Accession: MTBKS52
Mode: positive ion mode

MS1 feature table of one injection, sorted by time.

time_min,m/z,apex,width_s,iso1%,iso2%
0.73,386.900,7.9e1,4,-,-
0.73,555.820,7.9e1,4,-,-
0.73,584.844,6.7e1,4,-,-
0.73,416.857,5.8e1,3,-,-
0.73,215.913,4.7e1,3,-,-
0.73,123.043,4.0e1,4,-,-
0.73,703.736,2.7e1,3,-,-
0.73,117.950,2.6e1,4,-,-
0.73,130.020,2.6e1,3,-,-
0.73,787.755,2.5e1,3,-,-
0.74,214.910,7.5e1,4,-,-
0.74,285.889,1.9e1,3,-,-
0.74,105.007,3.2e1,5,-,-
0.84,304.138,3.5e1,5,-,-
0.85,134.048,7.6e1,10,-,-
0.86,600.783,4.5e1,3,-,-
0.88,203.049,4.6e1,3,-,-
0.92,1749.882,7.2e1,2,-,-
0.92,109.034,5.1e1,3,-,-
0.92,204.083,4.5e1,4,-,-
0.93,112.054,7.8e1,2,-,-
0.93,885.174,6.4e1,2,-,-
0.93,868.186,5.3e1,2,-,-
0.93,475.148,2.8e1,3,-,-
0.93,149.062,2.7e1,5,-,-
0.94,441.077,7.5e1,4,-,-
0.94,504.178,5.9e1,3,-,-
0.94,525.631,5.1e1,3,-,-
0.94,322.071,4.7e1,3,-,-
0.94,1125.223,4.7e1,3,-,-
0.94,541.101,4.3e1,2,-,-
0.94,631.110,3.9e1,4,-,-
0.94,133.064,2.8e1,10,-,-
0.95,381.628,7.9e1,3,-,-
0.95,673.118,7.4e1,2,-,-
0.95,381.525,5.2e1,3,-,-
0.95,354.085,3.4e1,4,-,-
0.95,120.066,2.1e1,6,-,-
0.96,739.106,6.6e1,4,-,-
0.96,382.463,6.3e1,3,-,-
0.96,837.066,5.8e1,2,-,-
0.96,645.114,5.4e1,4,-,-
0.96,396.016,5.0e1,7,-,-
0.96,861.053,4.4e1,7,-,-
0.96,499.083,3.9e1,9,-,-
0.96,775.068,2.3e1,4,-,-
0.97,258.105,1.7e1,5,-,-
0.98,569.085,6.4e1,4,-,-
0.98,607.051,6.0e1,4,-,-
0.98,1203.147,2.0e1,7,-,-
0.98,433.004,1.7e1,4,-,-
0.99,227.010,5.9e1,4,-,-
0.99,416.852,3.9e1,5,-,-
0.99,125.026,3.8e1,3,-,-
0.99,705.009,3.4e1,3,-,-
0.99,113.026,3.4e1,5,-,-
0.99,725.135,1.8e1,6,-,-
1.00,758.939,5.0e1,3,-,-
1.00,281.934,1.7e1,3,-,-
1.00,212.845,1.6e1,6,-,-
1.01,501.004,3.8e1,7,-,-
1.01,105.115,2.5e1,5,-,-
1.01,304.146,2.0e1,5,-,-
1.01,385.083,1.5e1,5,-,-
1.02,476.133,4.3e1,6,-,-
1.02,518.962,3.5e1,4,-,-
1.02,994.967,3.4e1,7,-,-
1.02,836.047,2.6e1,5,-,-
1.03,384.065,6.4e1,4,-,-
1.03,739.092,2.5e1,5,-,-
1.03,219.024,1.8e1,4,-,-
1.04,454.980,3.1e1,5,-,-
1.04,145.057,1.9e1,6,-,-
1.04,839.052,1.8e1,5,-,-
1.05,127.043,4.0e1,16,-,-
1.05,494.989,3.9e1,8,-,-
1.05,113.967,1.8e1,5,-,-
1.06,134.049,4.7e1,8,-,-
1.06,366.091,2.8e1,4,-,-
1.06,738.105,2.7e1,5,-,-
1.06,591.950,2.0e1,4,-,-
1.07,120.070,1.6e1,5,-,-
1.09,275.983,4.4e1,2,-,-
1.10,264.008,2.3e1,5,-,-
1.11,432.986,1.7e1,5,-,-
1.12,113.969,1.6e1,10,-,-
1.13,247.032,2.7e1,8,-,-
1.13,493.996,2.3e1,5,-,-
1.13,210.936,1.4e1,7,-,-
1.14,138.059,2.0e1,7,-,-
1.15,169.013,2.4e1,5,-,-
1.15,631.107,1.3e1,3,-,-
1.18,134.045,1.9e1,6,-,-
1.18,165.058,1.5e1,3,-,-
1.18,393.959,1.3e1,3,-,-
1.18,396.008,3.3e1,6,-,-
1.19,102.061,1.8e1,4,-,-
1.19,489.167,1.4e1,4,-,-
1.20,247.038,2.8e1,4,-,-
1.21,325.023,2.0e1,5,-,-
